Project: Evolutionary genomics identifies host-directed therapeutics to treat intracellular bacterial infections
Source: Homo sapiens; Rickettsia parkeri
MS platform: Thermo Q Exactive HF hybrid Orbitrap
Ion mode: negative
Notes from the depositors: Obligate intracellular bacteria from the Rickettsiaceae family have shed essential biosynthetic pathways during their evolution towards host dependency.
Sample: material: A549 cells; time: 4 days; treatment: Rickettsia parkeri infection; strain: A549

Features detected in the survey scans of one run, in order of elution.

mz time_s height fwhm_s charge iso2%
350.2561 547 4.9e5 7 - -
619.4621 547 2.4e5 11 - -
1400.2237 547 2.2e5 4 - -
1497.9336 547 1.9e5 6 1 -
349.9915 547 8.2e5 8 2 -
1400.1662 547 6.4e5 7 1 35
1399.7613 547 5.2e5 9 - -
806.6267 547 2.5e5 8 - -
350.5066 547 2.4e5 6 - -
764.6501 548 8.0e5 6 1 -
700.9841 548 6.3e5 6 - -
738.6341 548 3.4e5 5 - -
763.5777 548 2.2e5 13 - -
779.5958 548 2.1e5 10 - -
749.6309 548 1.4e6 6 1 13
775.6471 548 4.2e5 6 - -
595.5423 548 1.8e5 13 - -
746.6313 549 8.8e5 5 1 -
831.6601 549 1.9e5 9 - -
445.3538 549 2.5e5 15 - -
623.4892 549 1.9e5 14 - -
763.6464 549 1.4e6 6 - -
358.1512 550 9.7e5 22 - -
789.6621 550 4.7e5 7 1 -
508.3762 550 1.9e5 7 - -
356.4954 550 3.9e5 8 2 -
703.6731 550 3.7e5 5 - -
356.5095 550 2.8e5 8 2 -
776.6499 550 2.4e5 6 - -
772.6470 550 2.3e5 4 - -
720.6890 551 1.3e6 5 1 -
356.7461 551 3.6e5 8 - -
1426.7770 551 2.7e5 5 - -
356.7601 551 2.5e5 8 - -
706.6729 552 9.1e5 6 1 17
713.9925 552 2.8e5 7 - -
943.7581 552 2.5e5 7 - -
858.6881 553 3.6e5 7 1 -
1463.9309 553 3.0e5 6 1 60
1510.9581 553 2.2e5 8 1 -
1529.9625 553 4.0e5 7 1 45
679.6647 553 3.4e5 5 - -
942.7552 554 3.0e5 9 - -
634.6514 554 1.9e5 6 - -
1476.9974 554 9.2e5 11 - -
836.4563 554 5.8e5 5 - -
928.7400 554 2.1e5 8 - -
670.6287 554 5.1e5 5 1 36
966.7910 554 2.1e5 4 - -
850.4724 555 5.9e5 5 1 -
837.4604 555 2.5e5 5 - -
950.4341 555 2.0e5 5 - -
853.4469 556 1.7e6 5 1 14
725.4952 556 6.0e5 7 2 -
1555.9797 556 1.9e5 8 1 -
712.6392 557 1.3e6 5 1 36
719.6679 557 9.4e5 4 - -
706.4882 557 5.6e5 6 2 -
1409.9458 557 3.6e5 8 1 -
816.6779 557 2.1e5 4 1 -
676.6614 557 3.7e5 5 - -
836.6479 558 2.8e5 4 1 -
301.7903 558 5.7e5 3 - -
1435.9631 558 1.6e6 7 1 48
1465.0016 558 2.5e5 8 - -
1518.9674 558 2.3e5 7 1 -
930.7547 558 1.9e5 7 1 -
944.7699 559 2.2e5 9 - -
864.6977 559 2.6e5 4 1 -
1499.9932 560 5.2e5 6 1 78
675.3908 560 3.1e5 9 - -
1517.9646 560 2.4e5 8 - -
918.7549 560 1.9e5 7 1 -
823.6179 561 6.4e5 7 - -
508.3498 561 6.1e5 9 1 -
1463.9947 561 3.7e5 8 - -
863.6943 561 3.6e5 5 - -
598.5174 561 2.0e5 10 - -
804.4670 561 1.5e6 5 1 -
507.5149 561 1.4e6 6 1 8
780.5678 561 8.2e5 7 - -
1461.9780 561 6.1e5 6 - -
841.6900 561 3.4e5 6 - -
633.3440 561 2.1e5 9 1 -
561.3042 561 1.9e5 7 - -
367.2440 562 5.7e5 12 1 40
1443.0073 562 4.9e5 7 1 -
1359.9706 562 2.0e5 6 1 -
822.6151 562 9.3e5 7 - -
894.6537 562 2.1e5 7 1 -
394.2630 562 8.2e5 9 1 -
781.5705 562 5.1e5 8 1 -
806.4716 562 2.0e5 5 - -
586.3279 562 1.9e5 8 1 -
1442.0041 563 1.4e6 7 - -
1462.9820 563 6.0e5 5 - -
840.6867 563 5.7e5 6 - -
824.6184 563 2.8e5 7 - -
676.3927 563 2.0e5 8 - -
795.5962 563 2.0e5 7 - -
1397.9472 564 5.3e5 5 1 -
1504.0263 564 3.8e5 8 1 -
700.4871 565 9.0e5 6 2 -
1505.9511 565 2.8e5 3 1 41
1486.9597 565 2.0e5 4 - -
1466.0160 566 5.6e5 6 1 44
701.4894 567 4.0e5 4 2 -
350.4957 567 2.1e5 7 2 -
301.7943 567 8.6e5 3 - -
1433.0107 567 6.7e5 8 1 -
298.1298 567 6.2e5 44 - -
450.3148 567 5.3e5 16 - -
344.1353 568 6.1e5 40 - -
1428.2050 568 5.2e5 8 1 -
777.5934 568 4.8e5 33 - -
1429.2658 568 1.9e5 6 - -
356.9991 568 7.2e5 7 2 -
359.1528 568 2.5e5 6 - -
1531.9791 569 4.2e5 12 - -
1513.9752 569 2.8e5 10 - -
806.6271 569 2.7e5 12 1 -
920.7140 569 1.9e5 8 - -
835.6173 569 1.9e5 7 - -
449.3125 569 1.7e6 43 - -
708.6881 569 8.0e5 5 - -
357.2500 569 6.8e5 8 - -
694.6725 569 6.0e5 6 1 -
1427.7875 569 5.7e5 8 1 -
357.0135 569 5.3e5 7 2 -
357.2642 569 4.7e5 8 2 -
437.2909 569 3.7e5 85 - -
1465.9449 569 3.3e5 6 - -
778.5957 569 2.9e5 14 - -
1526.9665 569 1.9e5 6 - -
637.5047 570 2.6e5 8 - -
709.6918 570 3.8e5 6 1 -
256.0828 570 2.8e5 8 - -
893.6825 570 2.6e5 11 - -
691.6729 570 2.2e5 6 1 -
1512.9732 571 3.7e5 11 - -
960.7646 571 2.5e5 7 1 -
316.1039 571 3.2e5 14 - -
946.7491 571 2.0e5 5 1 -
1459.0262 571 1.9e5 7 - -
301.7902 572 9.9e5 2 - -
1532.9814 572 4.3e5 11 1 -
705.5648 572 1.9e5 7 - -
1467.9532 572 1.9e5 4 - -
726.5036 573 9.8e5 6 2 -
363.5031 573 1.9e5 7 2 -
1458.0230 574 8.6e5 7 - -
972.7653 574 2.1e5 6 1 -
1027.8439 574 2.8e5 5 1 -
1491.9615 574 2.1e5 6 - -
987.7847 574 1.9e5 7 - -
1557.9962 575 3.4e5 7 1 49
986.7808 575 2.6e5 6 - -
1534.9611 575 1.8e5 15 1 -
1389.9796 576 2.6e5 6 1 -
1538.9869 576 2.0e5 5 1 57
1415.9960 577 1.5e6 9 1 44
301.7940 577 5.2e5 5 - -
1437.9769 577 3.0e5 7 1 -
781.5703 577 2.9e5 11 - -
395.2656 577 2.3e5 14 - -
626.5483 577 1.8e5 13 - -
1502.0088 578 7.7e5 7 1 -
1505.0229 578 2.1e5 9 - -
739.5112 578 2.1e5 4 1 -
598.5170 578 2.0e5 13 - -
751.6468 578 4.2e5 12 1 17
1419.0061 578 2.2e5 7 - -
765.6627 579 5.0e5 12 - -
822.6147 579 1.1e6 13 - -
675.3907 579 3.7e5 13 - -
509.3520 579 2.4e5 10 - -
586.3276 579 2.3e5 12 1 -
795.5966 579 2.3e5 40 1 60
720.5035 579 2.2e5 6 2 -
1545.9958 579 2.0e5 7 1 74
777.6625 580 7.7e5 6 1 -
780.5674 580 5.0e5 11 - -
768.6372 580 2.8e5 8 1 21
1463.9939 580 1.2e6 6 1 45
794.6531 580 4.5e5 5 - -
774.6631 580 4.1e5 6 1 18
767.6339 580 2.3e5 5 - -
791.6785 581 9.9e5 5 1 13
561.3039 581 1.8e5 11 - -
823.6176 581 7.3e5 11 1 18
508.3497 581 5.8e5 13 - -
894.6531 581 2.4e5 9 - -
676.3928 581 1.9e5 29 - -
795.6563 581 2.8e5 5 - -
472.2402 582 2.9e5 8 1 -
1506.0420 582 2.0e5 8 1 -
1388.0018 583 3.0e5 7 - -
1468.0297 583 6.3e5 7 1 49
766.6657 583 2.8e5 11 - -
1389.0049 584 2.4e5 6 - -
862.6860 585 9.0e5 5 1 21
1489.9949 585 2.4e5 6 - -
748.6472 585 2.2e5 11 - -
1510.9571 585 2.1e5 5 1 45
301.7917 585 4.7e5 2 - -
1508.9834 585 2.2e5 6 1 -
701.4944 585 2.6e5 6 2 -
708.6886 586 5.1e5 5 1 16
1507.9747 586 2.2e5 6 - -
722.7046 587 6.8e5 5 1 17
715.0051 587 3.0e5 7 - -
1451.9938 587 1.7e6 7 1 -
1533.9936 587 2.1e5 7 1 -
878.5044 588 4.5e5 4 1 -
864.4883 588 3.3e5 5 1 -
881.4779 588 5.1e5 5 1 -
714.5035 588 3.5e5 7 1 -
1537.9747 588 1.9e5 13 1 -
301.7882 589 5.0e5 3 - -
301.7913 589 5.9e5 4 - -
364.2580 589 2.2e5 7 - -
727.5114 590 9.5e5 6 2 -
1493.9742 590 2.6e5 9 1 73
364.0072 590 2.5e5 7 2 -
1536.9723 590 2.0e5 12 - -
1560.0105 590 4.3e5 10 1 -
1562.9897 591 3.3e5 9 1 45
1541.0044 591 3.6e5 9 1 44
832.4987 593 4.5e5 5 1 -
1504.0254 593 2.5e5 9 1 -
1482.0416 593 1.1e6 8 1 49
301.7961 593 2.4e5 6 - -
633.3441 593 2.2e5 16 - -
1418.0121 595 2.5e5 8 1 39
1444.0283 596 4.1e5 9 1 52
536.5499 597 2.5e5 5 1 -
535.5465 598 6.2e5 6 - -
1470.0439 599 5.6e5 7 1 46
1432.0279 607 7.3e5 7 1 47
1454.0102 607 2.5e5 7 1 -
1458.0431 608 7.3e5 8 1 43
821.6437 608 2.5e5 35 - -
1480.0250 608 2.3e5 8 1 -
964.7269 609 2.2e5 9 1 -
1484.0586 609 4.3e5 7 1 53
767.6788 611 2.3e5 5 1 -
793.6947 613 5.3e5 6 1 17
780.6817 613 2.1e5 5 1 -
776.6793 614 1.9e5 6 1 -
779.6787 614 4.6e5 6 - -
906.5360 617 1.9e5 5 1 -
968.6707 618 2.2e5 18 1 -
405.2237 624 2.0e5 28 - -
396.1461 625 2.7e5 31 - -
862.7886 625 2.2e5 4 1 -
472.2405 627 4.2e5 51 - -
563.5777 630 2.8e5 5 1 -
1109.9218 630 2.6e5 7 1 -
966.7426 631 5.8e5 6 1 -
940.7265 631 2.7e5 6 1 -
939.7238 631 2.6e5 7 - -
965.7389 632 3.1e5 7 - -
850.6363 632 2.4e5 39 - -
992.7582 633 5.0e5 8 1 -
849.6339 633 3.5e5 43 - -
920.7145 637 2.5e5 28 - -
916.7256 637 2.2e5 12 - -
410.1619 637 2.4e5 35 - -
835.6185 638 1.9e5 39 - -
919.7120 638 3.1e5 44 - -
243.9530 640 2.4e5 14 - -
223.9843 640 3.4e5 6 - -
340.2114 641 2.0e5 22 - -
942.7419 641 3.5e5 9 1 -
941.7387 642 2.3e5 8 - -
968.7577 643 4.0e5 11 1 -
301.7900 643 2.3e5 5 - -
337.2363 644 9.0e5 43 - -
284.9905 644 2.4e5 9 - -
865.7076 645 1.9e5 7 1 51
378.1536 645 1.6e6 20 - -
673.4819 645 3.1e5 66 - -
523.0013 645 2.4e5 11 - -
407.2836 645 2.2e5 10 - -
373.0106 646 9.4e5 16 1 -
421.2996 646 2.6e5 9 - -
508.9855 646 2.3e5 11 - -
995.7755 646 2.7e5 18 - -
892.7282 647 3.5e5 9 1 26
901.7529 647 2.5e5 6 1 -
387.0265 647 3.5e5 12 - -
967.7538 647 2.1e5 15 - -
994.7732 648 3.4e5 17 - -
455.0138 648 3.1e5 11 - -
399.1902 648 2.9e5 10 1 -
919.7500 648 2.8e5 8 - -
891.7248 648 3.1e5 8 - -
379.1565 649 5.1e5 95 - -
1020.7879 649 2.1e5 18 1 -
918.7432 650 5.0e5 10 - -
1137.9526 650 2.6e5 6 1 41
1111.9378 650 2.4e5 5 1 -
917.7407 651 2.5e5 12 - -
944.7575 652 3.6e5 15 - -
831.6580 655 2.9e5 60 - -
945.7598 658 3.2e5 13 - -
243.9529 660 2.3e5 14 - -
878.6673 660 3.7e5 63 - -
832.6605 660 2.1e5 18 - -
970.7735 661 4.8e5 10 1 -
508.3499 661 2.7e5 16 - -
410.1619 661 2.6e5 16 - -
943.7528 662 2.3e5 9 - -
396.1461 662 2.8e5 16 - -
997.7915 662 2.3e5 10 - -
891.6804 664 1.1e6 68 1 -
1115.8943 664 3.2e5 18 - -
952.7624 664 2.6e5 6 1 -
879.6669 664 2.1e5 20 - -
877.6650 665 5.9e5 70 - -
996.7890 665 3.4e5 10 - -
1022.8045 665 2.6e5 7 1 -
920.7588 669 6.0e5 8 - -
323.2204 669 5.7e5 13 - -
351.2518 669 5.3e5 15 - -
893.7380 669 3.3e5 7 1 -
903.7685 669 3.3e5 5 1 -
262.9762 669 2.7e5 11 - -
409.2449 669 2.6e5 11 - -
399.1901 669 2.5e5 10 - -
349.2360 669 2.2e5 12 - -
276.9918 669 7.3e5 12 - -
929.7843 669 4.1e5 6 - -
508.9854 669 2.3e5 11 - -
919.7556 670 4.8e5 8 - -
358.9951 670 1.2e6 12 1 -
895.7402 670 1.9e5 6 - -
291.0076 671 9.5e5 12 - -
244.0646 671 6.4e5 9 1 -
226.0902 671 5.6e5 9 - -
305.0232 671 4.8e5 10 - -
361.1634 671 4.1e5 11 - -
421.2994 671 3.9e5 7 1 -
262.0209 671 3.0e5 12 - -
268.1168 671 2.8e5 9 - -
930.7875 671 2.7e5 6 1 -
407.2836 671 2.5e5 8 - -
440.2841 671 2.3e5 6 - -
359.1535 671 2.0e5 14 - -
468.3151 671 1.9e5 6 - -
558.3293 671 1.8e5 12 - -
310.2024 671 1.0e6 9 1 -
375.1791 671 6.0e5 16 1 -
921.7594 671 4.1e5 8 1 -
469.2661 671 2.9e5 9 1 -
478.2268 671 2.6e5 7 - -
374.2734 671 2.5e5 13 - -
366.2706 671 2.3e5 13 - -
266.2126 671 2.3e5 7 - -
434.9809 671 2.0e5 13 - -
230.0487 671 1.9e5 7 - -
344.9792 672 6.5e5 12 - -
947.7765 672 5.6e5 8 - -
363.2516 672 4.0e5 13 - -
587.5084 672 3.1e5 13 - -
232.9244 672 2.8e5 11 - -
353.2162 672 1.9e5 9 - -
440.9980 672 4.5e5 11 - -
426.9824 672 3.4e5 13 - -
615.5402 672 2.6e5 15 1 -
234.9755 672 2.5e5 14 - -
341.1089 672 1.9e5 10 - -
365.2674 673 8.8e5 44 - -
242.1760 673 4.0e5 10 1 -
340.2112 673 2.3e5 9 - -
284.9905 673 2.0e5 11 - -
625.4516 673 1.9e5 10 - -
948.7779 673 1.9e5 9 - -
946.7734 674 7.9e5 10 - -
445.2605 674 4.6e5 16 - -
379.2798 674 2.6e5 31 - -
945.7702 674 2.8e5 8 - -
973.7916 675 3.3e5 11 - -
972.7891 678 4.8e5 12 - -
971.7855 679 2.0e5 8 - -
999.8073 681 3.0e5 10 - -
1024.8206 681 3.4e5 7 - -
301.7937 681 2.3e5 5 - -
998.8048 682 4.4e5 9 - -
1025.8234 684 2.5e5 9 - -
1050.8364 687 1.9e5 10 - -
921.7700 691 2.1e5 5 1 50
948.7884 692 4.4e5 6 - -
975.8074 692 3.2e5 8 1 -
947.7859 692 2.0e5 6 - -
949.7898 693 2.7e5 7 - -
974.8045 694 4.7e5 9 - -
919.7120 695 5.5e5 53 - -
301.7886 696 1.9e5 3 - -
1000.8202 698 3.9e5 11 - -
